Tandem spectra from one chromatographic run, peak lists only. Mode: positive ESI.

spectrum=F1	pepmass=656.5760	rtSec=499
309.047 (17)
355.283 (43)
356.289 (81)
357.291 (51)
381.299 (129)
382.303 (292)
383.307 (305)
384.321 (125)
385.322 (110)
409.333 (26)
410.336 (61)
411.338 (72)
439.377 (11)
469.420 (13)
549.486 (25)
549.510 (10)
550.495 (107)
551.494 (432)
578.521 (10)
579.529 (85)
639.550 (20)
656.573 (999)

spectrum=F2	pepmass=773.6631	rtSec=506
163.149 (7)
243.214 (23)
257.210 (6)
261.219 (68)
285.236 (7)
313.277 (6)
317.247 (13)
471.407 (7)
489.362 (8)
491.366 (8)
491.388 (8)
493.385 (7)
495.445 (138)
499.454 (5)
500.399 (7)
517.368 (8)
517.429 (107)
545.462 (60)
573.490 (90)
601.529 (8)
656.626 (6)
738.630 (6)
738.672 (10)
755.638 (28)
755.663 (36)
756.547 (11)
756.602 (8)
773.654 (999)

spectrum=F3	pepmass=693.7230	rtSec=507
88.114 (413)
262.254 (31)
266.288 (14)
319.304 (8)
337.279 (23)
338.279 (22)
339.294 (45)
340.294 (28)
365.311 (10)
368.325 (13)
393.336 (35)
394.340 (41)
395.352 (24)
396.357 (27)
588.602 (19)
588.623 (17)
602.567 (9)
606.622 (167)
606.650 (8)
612.605 (10)
630.618 (99)
648.630 (18)
658.584 (222)
676.601 (68)
693.726 (999)

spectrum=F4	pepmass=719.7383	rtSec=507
88.114 (376)
266.286 (26)
284.303 (8)
422.343 (9)
424.351 (10)
518.446 (12)
600.501 (12)
604.541 (20)
614.623 (24)
632.634 (173)
659.528 (16)
702.563 (15)
719.741 (999)

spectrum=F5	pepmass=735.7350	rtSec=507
88.114 (309)
102.130 (17)
130.160 (7)
184.079 (8)
262.252 (39)
266.286 (8)
478.359 (11)
507.347 (7)
563.466 (6)
612.602 (20)
630.618 (207)
632.639 (13)
633.639 (11)
634.635 (20)
648.632 (89)
733.384 (8)
735.734 (999)

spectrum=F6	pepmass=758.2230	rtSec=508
147.066 (15)
207.033 (18)
221.087 (36)
266.998 (12)
281.052 (158)
295.100 (9)
326.973 (11)
341.020 (77)
355.071 (61)
369.120 (9)
400.980 (10)
415.041 (57)
429.091 (101)
503.108 (139)
524.493 (5)
721.624 (8)
739.615 (13)
739.652 (59)
741.213 (6)
758.223 (999)

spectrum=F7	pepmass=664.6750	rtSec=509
59.064 (110)
88.115 (9)
173.128 (6)
266.284 (12)
266.300 (6)
278.287 (34)
279.287 (42)
280.293 (10)
296.294 (12)
297.300 (10)
339.290 (9)
365.301 (7)
367.315 (16)
482.353 (7)
496.268 (12)
549.492 (32)
552.336 (17)
606.626 (31)
628.634 (18)
629.546 (100)
646.578 (6)
646.640 (222)
647.547 (26)
647.598 (16)
647.658 (34)
662.502 (6)
662.533 (18)
664.672 (999)

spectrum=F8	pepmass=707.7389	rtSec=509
263.237 (42)
264.240 (31)
265.252 (21)
407.317 (469)
408.320 (642)
409.333 (452)
410.336 (591)
412.350 (27)
434.334 (24)
435.347 (27)
436.351 (47)
489.394 (29)
490.398 (76)
492.412 (26)
518.429 (26)
519.439 (24)
520.444 (81)
574.492 (93)
601.519 (131)
602.523 (999)
672.567 (32)
690.574 (193)

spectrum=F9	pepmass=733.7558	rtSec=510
102.130 (72)
261.223 (38)
263.239 (43)
264.238 (28)
435.348 (680)
436.350 (999)
437.358 (82)
438.365 (128)
461.364 (23)
462.367 (38)
489.394 (125)
490.399 (249)
492.417 (25)
516.410 (94)
517.428 (110)
518.428 (253)
520.449 (32)
543.436 (26)
544.442 (66)
545.466 (34)
546.462 (220)
572.481 (28)
599.506 (130)
600.506 (734)
632.638 (41)
698.586 (64)
716.592 (403)
733.752 (78)

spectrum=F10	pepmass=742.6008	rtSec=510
161.132 (48)
313.277 (24)
443.310 (23)
445.331 (117)
469.326 (15)
501.387 (17)
519.440 (649)
525.396 (206)
527.407 (35)
551.503 (112)
627.542 (14)
725.563 (18)
742.600 (999)

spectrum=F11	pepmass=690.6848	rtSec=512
59.063 (98)
59.069 (28)
151.071 (6)
161.093 (26)
408.363 (42)
430.369 (11)
445.335 (55)
495.439 (81)
575.497 (38)
575.514 (75)
589.603 (38)
602.531 (38)
655.382 (53)
673.512 (122)
673.556 (68)
690.688 (999)

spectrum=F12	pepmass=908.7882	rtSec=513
547.472 (58)
563.501 (100)
573.487 (59)
575.503 (77)
577.518 (224)
578.524 (55)
579.527 (92)
589.485 (92)
591.493 (162)
593.505 (56)
595.470 (70)
597.488 (135)
611.469 (139)
613.479 (197)
615.496 (55)
616.503 (103)
617.509 (421)
654.483 (58)
655.488 (62)
738.572 (104)
739.576 (112)
768.582 (93)
819.611 (180)
820.615 (999)
855.744 (95)
873.732 (576)
890.692 (794)
891.707 (483)

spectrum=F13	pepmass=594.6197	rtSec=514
88.113 (8)
254.284 (76)
268.302 (120)
272.295 (30)
282.317 (64)
286.315 (8)
312.331 (16)
326.346 (64)
337.281 (33)
340.359 (37)
559.551 (53)
576.603 (288)
577.502 (48)
577.563 (27)
577.588 (62)
577.604 (16)
594.621 (999)

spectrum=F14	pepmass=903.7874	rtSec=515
572.472 (79)
573.489 (226)
574.491 (426)
575.506 (117)
576.509 (233)
578.524 (95)
587.473 (77)
588.466 (176)
589.486 (69)
590.489 (133)
596.476 (100)
598.494 (82)
603.461 (83)
604.464 (160)
606.485 (112)
611.466 (91)
612.469 (208)
613.486 (95)
614.487 (227)
629.478 (155)
630.481 (341)
632.495 (76)
768.622 (118)
850.704 (313)
852.716 (999)
868.711 (738)
885.737 (230)
886.720 (217)

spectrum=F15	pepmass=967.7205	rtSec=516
495.411 (95)
515.376 (117)
577.528 (103)
604.522 (95)
604.563 (95)
605.552 (142)
606.560 (314)
631.493 (97)
684.534 (84)
753.606 (94)
754.584 (106)
755.599 (116)
765.574 (196)
797.625 (999)
801.604 (90)
807.617 (552)
807.692 (85)
821.607 (98)
821.645 (174)
843.630 (410)
849.662 (781)
857.657 (525)
863.677 (876)
865.619 (101)
898.752 (333)
907.739 (84)
914.754 (110)
950.752 (106)

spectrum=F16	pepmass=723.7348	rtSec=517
59.064 (210)
88.114 (202)
145.095 (36)
325.287 (137)
407.359 (72)
408.370 (79)
413.307 (40)
423.324 (65)
424.342 (41)
424.372 (33)
425.360 (41)
425.382 (92)
426.361 (82)
426.382 (127)
454.232 (38)
457.338 (34)
580.362 (76)
590.512 (38)
608.576 (49)
618.602 (74)
618.636 (86)
636.653 (90)
663.446 (41)
688.620 (93)
691.605 (57)
706.502 (999)
706.614 (110)
723.736 (753)

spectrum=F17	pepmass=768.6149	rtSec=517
155.104 (14)
159.119 (18)
161.130 (50)
313.279 (25)
453.387 (25)
467.374 (298)
471.347 (62)
473.348 (17)
473.369 (105)
493.379 (16)
494.396 (65)
495.406 (469)
497.361 (19)
523.375 (148)
525.401 (56)
545.454 (440)
547.474 (133)
547.506 (17)
549.498 (22)
551.424 (14)
551.495 (72)
575.511 (14)
577.524 (121)
578.519 (21)
579.533 (424)
627.544 (14)
751.574 (55)
768.617 (999)

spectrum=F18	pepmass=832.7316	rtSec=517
179.144 (39)
277.217 (112)
517.429 (20)
519.447 (71)
521.458 (459)
533.422 (330)
535.434 (211)
537.454 (39)
545.457 (51)
547.472 (139)
549.492 (47)
559.436 (327)
561.453 (168)
573.490 (106)
575.504 (303)
577.523 (61)
587.461 (242)
589.483 (156)
601.519 (105)
603.538 (68)
615.501 (275)
797.670 (179)
815.679 (999)

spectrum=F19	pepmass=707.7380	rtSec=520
88.113 (408)
266.286 (18)
407.307 (21)
407.327 (28)
408.319 (70)
409.330 (57)
410.335 (71)
412.344 (17)
433.330 (28)
434.337 (45)
437.373 (18)
462.355 (18)
466.400 (36)
468.413 (17)
490.397 (35)
494.427 (27)
496.454 (27)
522.461 (84)
524.467 (30)
574.494 (21)
601.516 (19)
602.522 (108)
602.614 (25)
620.637 (133)
672.585 (49)
690.552 (25)
690.587 (35)
707.739 (999)

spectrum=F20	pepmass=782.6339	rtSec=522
313.277 (35)
339.290 (22)
437.364 (184)
467.404 (31)
483.342 (31)
485.360 (40)
487.369 (15)
495.436 (58)
509.418 (113)
523.471 (51)
537.396 (21)
537.450 (109)
549.488 (62)
551.507 (16)
559.480 (15)
565.467 (31)
565.490 (37)
577.517 (150)
577.548 (19)
595.486 (15)
595.523 (23)
599.505 (175)
649.522 (33)
747.608 (16)
765.592 (51)
765.634 (37)
765.677 (16)
782.635 (999)

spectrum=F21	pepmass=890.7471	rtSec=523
557.462 (21)
561.492 (95)
563.503 (54)
573.459 (92)
574.491 (58)
575.468 (41)
575.496 (60)
577.515 (37)
587.463 (22)
591.467 (21)
597.493 (27)
599.463 (41)
600.507 (36)
601.511 (51)
603.533 (63)
613.483 (66)
617.483 (48)
631.492 (28)
755.627 (16)
821.727 (25)
837.708 (57)
839.709 (165)
854.731 (30)
855.725 (480)
872.742 (57)
873.715 (20)
873.751 (33)
890.753 (999)

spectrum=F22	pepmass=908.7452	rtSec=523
277.215 (42)
549.484 (77)
573.488 (53)
575.501 (280)
577.517 (472)
578.523 (190)
579.527 (188)
587.467 (78)
589.484 (119)
590.487 (96)
591.498 (419)
593.518 (98)
597.486 (51)
599.508 (144)
609.483 (42)
611.469 (152)
613.484 (86)
616.504 (200)
617.513 (834)
619.530 (91)
635.523 (109)
749.630 (50)
855.733 (216)
857.744 (62)
862.648 (43)
873.749 (999)
890.695 (73)
891.729 (635)

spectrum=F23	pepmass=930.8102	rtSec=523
275.200 (44)
339.286 (44)
575.501 (53)
577.518 (54)
596.479 (60)
597.485 (133)
598.488 (41)
599.498 (260)
600.504 (66)
601.516 (281)
602.519 (211)
603.527 (317)
611.465 (48)
612.470 (126)
613.474 (319)
614.487 (126)
615.494 (263)
617.512 (52)
631.487 (293)
633.511 (81)
795.641 (66)
837.691 (53)
861.742 (42)
877.717 (361)
879.735 (999)
895.729 (804)
912.754 (201)
913.745 (203)

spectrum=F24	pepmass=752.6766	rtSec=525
88.114 (415)
467.408 (17)
479.376 (20)
495.446 (27)
507.420 (11)
521.458 (66)
523.474 (42)
549.488 (201)
577.512 (32)
577.535 (9)
735.615 (20)
750.258 (11)
752.674 (999)

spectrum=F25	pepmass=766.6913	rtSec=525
60.086 (28)
74.100 (25)
100.115 (31)
102.129 (999)
339.279 (29)
465.354 (25)
467.374 (342)
493.341 (26)
493.386 (746)
495.432 (70)
549.470 (83)
577.520 (601)
579.537 (47)
581.521 (28)
581.538 (32)
633.581 (54)
706.506 (125)
749.557 (64)
749.613 (48)
749.627 (64)

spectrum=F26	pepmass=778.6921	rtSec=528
88.114 (271)
467.411 (28)
493.424 (17)
505.392 (32)
519.441 (43)
521.459 (70)
547.474 (186)
549.490 (57)
575.505 (659)
577.520 (14)
603.539 (15)
743.627 (22)
761.622 (31)
778.684 (999)

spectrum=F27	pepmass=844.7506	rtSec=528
261.223 (74)
277.218 (36)
317.248 (25)
499.381 (32)
545.436 (149)
547.467 (57)
549.488 (316)
550.494 (179)
561.459 (27)
562.452 (37)
571.474 (206)
573.488 (151)
575.503 (33)
577.517 (25)
587.470 (93)
588.472 (204)
589.481 (46)
590.488 (101)
599.505 (109)
603.537 (55)
605.554 (32)
615.502 (30)
616.505 (104)
621.487 (29)
744.612 (24)
809.700 (105)
826.698 (155)
827.710 (999)

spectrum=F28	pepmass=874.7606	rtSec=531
263.165 (55)
549.487 (61)
557.449 (72)
559.465 (69)
561.486 (143)
563.499 (82)
573.483 (59)
574.454 (53)
575.500 (780)
576.478 (114)
577.483 (328)
577.518 (187)
578.521 (75)
583.475 (42)
587.497 (72)
589.507 (65)
597.489 (62)
599.496 (56)
600.505 (52)
601.430 (49)
601.498 (597)
603.502 (76)
603.539 (52)
615.498 (83)
618.522 (50)
821.696 (45)
839.714 (999)
857.696 (507)

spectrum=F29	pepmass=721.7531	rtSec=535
88.114 (423)
266.283 (28)
337.272 (39)
338.277 (31)
339.292 (14)
340.288 (19)
422.366 (18)
423.348 (29)
423.386 (43)
424.388 (62)
448.349 (18)
538.482 (19)
538.508 (11)
576.508 (47)
606.560 (23)
616.637 (24)
634.650 (176)
686.615 (225)
703.675 (11)
704.626 (47)
721.753 (999)

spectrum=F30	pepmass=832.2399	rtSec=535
88.113 (48)
147.066 (20)
221.084 (76)
267.001 (26)
281.053 (86)
295.106 (16)
326.968 (16)
341.019 (52)
355.072 (278)
415.035 (43)
429.094 (56)
503.109 (42)
523.475 (11)
532.405 (10)
533.415 (22)
571.479 (8)
574.504 (24)
575.502 (32)
577.121 (9)
577.514 (16)
599.495 (37)
599.518 (28)
600.507 (195)
601.519 (38)
602.525 (42)
615.512 (13)
814.682 (29)
832.238 (999)

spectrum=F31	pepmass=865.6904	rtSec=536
547.471 (133)
548.477 (250)
549.486 (244)
550.493 (368)
573.487 (182)
574.492 (404)
575.501 (199)
576.508 (390)
577.520 (25)
578.518 (44)
592.500 (30)
601.516 (96)
602.521 (230)
604.536 (23)
812.721 (72)
829.722 (53)
830.732 (999)
848.745 (153)
865.693 (901)

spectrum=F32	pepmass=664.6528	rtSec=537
264.271 (178)
266.284 (27)
278.285 (181)
296.290 (31)
407.315 (124)
608.394 (45)
616.656 (24)
628.639 (103)
629.526 (25)
629.609 (22)
646.648 (999)
647.555 (110)

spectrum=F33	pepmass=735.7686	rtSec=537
435.346 (322)
436.351 (478)
437.362 (673)
438.366 (902)
439.379 (187)
440.381 (285)
461.359 (306)
462.366 (482)
463.377 (114)
464.383 (199)
489.393 (184)
490.399 (458)
492.413 (105)
517.427 (180)
518.428 (474)
519.441 (161)
520.444 (427)
522.461 (167)
546.458 (99)
547.473 (281)
548.476 (898)
550.491 (269)
574.489 (248)
575.503 (227)
576.506 (999)
601.517 (117)
602.522 (652)
718.604 (330)

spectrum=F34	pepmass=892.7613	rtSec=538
261.220 (15)
277.218 (27)
559.472 (26)
563.504 (237)
573.488 (34)
574.491 (43)
575.477 (143)
576.508 (42)
577.513 (74)
585.489 (23)
587.474 (20)
589.485 (51)
599.501 (31)
600.505 (13)
601.486 (112)
602.520 (45)
603.524 (62)
615.499 (95)
618.518 (11)
757.629 (17)
823.725 (17)
839.718 (63)
841.728 (126)
856.748 (18)
857.741 (334)
874.752 (50)
875.761 (47)
892.751 (999)

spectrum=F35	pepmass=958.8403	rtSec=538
88.114 (456)
116.144 (70)
577.515 (58)
601.517 (140)
602.525 (97)
603.530 (191)
613.483 (144)
615.498 (129)
616.502 (58)
617.503 (69)
624.507 (79)
625.514 (65)
627.530 (122)
628.537 (129)
629.544 (167)
639.500 (55)
640.501 (122)
641.510 (200)
642.525 (64)
643.518 (94)
659.529 (59)
823.675 (117)
895.736 (101)
905.756 (328)
907.765 (999)
923.764 (840)
940.787 (289)
941.781 (153)

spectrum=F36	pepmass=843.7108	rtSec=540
179.142 (20)
277.216 (85)
351.257 (7)
547.474 (7)
549.486 (317)
561.453 (80)
575.506 (7)
587.464 (298)
587.515 (7)
589.481 (149)
615.494 (87)
825.675 (15)
843.706 (999)

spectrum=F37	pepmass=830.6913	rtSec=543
88.114 (55)
261.221 (51)
313.272 (34)
500.461 (32)
518.461 (50)
519.440 (730)
521.458 (999)
531.406 (51)
533.417 (50)
547.471 (254)
548.488 (31)
551.498 (48)
552.506 (116)
557.419 (45)
573.488 (279)
574.492 (379)
575.504 (301)
599.503 (168)
601.517 (357)
602.526 (42)
603.532 (58)
603.549 (33)
613.485 (36)
627.539 (32)
795.648 (55)
812.734 (137)
813.661 (379)
828.053 (32)

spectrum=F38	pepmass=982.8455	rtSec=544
88.113 (128)
277.219 (31)
313.251 (43)
339.289 (74)
559.469 (32)
599.508 (58)
601.522 (314)
602.525 (64)
603.527 (53)
604.537 (42)
615.497 (185)
617.518 (45)
627.539 (39)
649.521 (289)
651.531 (195)
653.547 (244)
665.514 (287)
667.523 (93)
683.524 (30)
779.641 (36)
847.677 (140)
864.693 (79)
865.706 (30)
913.759 (47)
929.767 (232)
931.776 (999)
947.762 (863)
964.796 (201)

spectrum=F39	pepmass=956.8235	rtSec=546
88.113 (70)
311.238 (55)
313.269 (73)
329.247 (42)
337.274 (32)
339.286 (45)
575.503 (480)
577.517 (270)
578.518 (38)
579.527 (45)
601.517 (138)
602.522 (44)
603.531 (313)
621.490 (34)
623.501 (242)
625.519 (78)
627.531 (39)
639.496 (190)
641.515 (131)
649.520 (159)
665.509 (199)
667.521 (31)
821.666 (35)
903.739 (251)
905.760 (999)
921.750 (531)
922.768 (31)
938.775 (225)

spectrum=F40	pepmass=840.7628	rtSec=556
517.426 (105)
518.427 (265)
519.435 (306)
520.444 (250)
521.451 (239)
523.474 (248)
524.477 (131)
525.478 (185)
542.429 (165)
543.434 (279)
544.446 (143)
545.451 (226)
547.463 (94)
549.486 (999)
551.504 (796)
565.484 (96)
566.486 (278)
567.489 (368)
577.518 (160)
594.519 (98)
595.516 (138)
597.479 (133)
599.501 (98)
623.496 (87)
624.508 (73)
625.508 (90)
805.733 (151)
823.669 (835)

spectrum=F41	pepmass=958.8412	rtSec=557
88.114 (361)
303.233 (58)
313.262 (54)
339.288 (83)
541.426 (50)
575.505 (39)
577.519 (437)
578.526 (36)
601.513 (42)
603.536 (498)
604.540 (97)
605.539 (97)
613.488 (92)
623.503 (64)
625.519 (205)
627.533 (35)
629.552 (102)
631.562 (75)
639.499 (100)
641.512 (489)
643.529 (63)
651.534 (121)
667.525 (127)
823.684 (88)
905.755 (333)
907.773 (999)
923.769 (586)
940.790 (172)

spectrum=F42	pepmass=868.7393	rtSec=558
88.112 (101)
263.239 (31)
264.244 (26)
313.271 (42)
548.482 (43)
549.485 (116)
550.493 (267)
551.496 (491)
552.506 (537)
553.508 (484)
567.487 (24)
571.446 (29)
575.507 (226)
576.506 (459)
577.509 (999)
578.523 (359)
579.525 (458)
580.529 (28)
594.510 (31)
595.518 (66)
603.543 (37)
604.521 (26)
605.540 (50)
832.733 (34)
833.751 (353)
850.792 (35)
851.664 (54)
851.760 (258)

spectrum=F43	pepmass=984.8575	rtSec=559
88.113 (67)
313.249 (8)
329.248 (8)
339.286 (11)
467.391 (6)
567.438 (10)
601.516 (14)
603.533 (107)
604.541 (16)
605.540 (8)
629.549 (13)
649.530 (5)
651.533 (54)
655.558 (6)
665.524 (7)
667.526 (47)
669.538 (8)
809.660 (5)
826.691 (7)
849.702 (18)
931.757 (13)
931.786 (18)
933.782 (148)
949.784 (65)
952.821 (6)
966.789 (33)
967.780 (6)
984.843 (999)

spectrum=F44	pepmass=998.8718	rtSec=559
74.097 (10)
88.114 (23)
102.130 (130)
261.221 (7)
339.296 (8)
557.408 (13)
603.524 (81)
604.548 (10)
699.542 (7)
775.675 (8)
839.667 (35)
856.734 (17)
879.719 (13)
879.755 (48)
897.763 (25)
913.728 (9)
913.758 (9)
947.806 (26)
963.749 (17)
963.800 (9)
981.795 (15)
998.870 (999)

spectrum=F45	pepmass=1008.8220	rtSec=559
88.113 (324)
173.135 (153)
309.214 (164)
575.504 (167)
577.520 (391)
601.521 (456)
603.536 (808)
603.560 (171)
627.525 (233)
629.546 (700)
647.513 (237)
673.504 (362)
675.524 (484)
677.553 (182)
691.525 (275)
693.554 (184)
709.535 (186)
923.756 (141)
955.753 (216)
957.756 (540)
957.776 (216)
957.799 (278)
957.818 (540)
973.757 (508)
973.810 (363)
990.782 (999)
990.831 (220)
991.802 (513)

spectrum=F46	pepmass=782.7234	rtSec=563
88.114 (251)
479.418 (8)
495.440 (41)
502.397 (8)
509.416 (14)
517.431 (7)
523.472 (243)
537.453 (14)
551.502 (338)
579.535 (40)
765.665 (29)
782.715 (999)

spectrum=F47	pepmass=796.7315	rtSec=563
74.100 (46)
75.101 (8)
102.129 (288)
137.137 (9)
197.085 (67)
198.092 (29)
235.087 (6)
495.414 (9)
497.398 (18)
509.447 (23)
522.347 (19)
523.382 (19)
523.477 (46)
525.366 (14)
537.484 (85)
539.457 (14)
549.473 (19)
577.511 (51)
579.527 (20)
778.608 (88)
779.733 (11)
796.733 (999)

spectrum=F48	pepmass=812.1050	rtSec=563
88.114 (833)
89.115 (96)
90.125 (45)
116.145 (274)
467.408 (186)
515.428 (71)
523.449 (36)
524.475 (72)
538.448 (291)
539.422 (145)
550.473 (184)
550.508 (110)
551.475 (110)
551.494 (92)
551.513 (74)
552.481 (221)
552.514 (147)
576.508 (38)
577.512 (151)
578.526 (339)
579.527 (999)
580.519 (647)
580.545 (94)
602.525 (154)
746.638 (43)
794.684 (221)
794.760 (132)
795.642 (132)

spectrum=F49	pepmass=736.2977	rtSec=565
437.373 (575)
439.379 (999)
463.382 (225)
495.444 (379)
519.432 (954)
551.511 (61)
575.491 (408)
575.519 (188)
577.496 (126)
577.513 (63)
701.627 (277)

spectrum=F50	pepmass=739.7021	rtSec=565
183.175 (22)
439.379 (300)
440.383 (438)
465.394 (392)
466.398 (644)
467.411 (161)
468.414 (279)
493.426 (244)
494.429 (494)
495.441 (95)
496.445 (191)
521.456 (442)
522.460 (999)
523.471 (72)
524.475 (175)
549.488 (116)
550.491 (360)
552.508 (26)
577.520 (71)
578.522 (303)
722.637 (38)

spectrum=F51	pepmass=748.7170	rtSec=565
257.209 (86)
439.371 (213)
440.381 (180)
466.400 (499)
467.407 (347)
468.405 (239)
492.408 (190)
492.432 (71)
493.413 (71)
493.435 (352)
494.441 (405)
519.444 (471)
520.437 (274)
520.460 (86)
520.505 (332)
520.518 (178)
521.449 (367)
521.477 (122)
522.457 (383)
522.477 (171)
547.448 (75)
547.470 (183)
548.479 (457)
549.508 (75)
550.495 (201)
576.523 (283)
730.634 (87)
748.723 (999)

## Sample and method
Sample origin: Homo sapiens
Material: white adipose tissue
Treatment: vehicle control (untreated)
Method: positive ion mode
Study: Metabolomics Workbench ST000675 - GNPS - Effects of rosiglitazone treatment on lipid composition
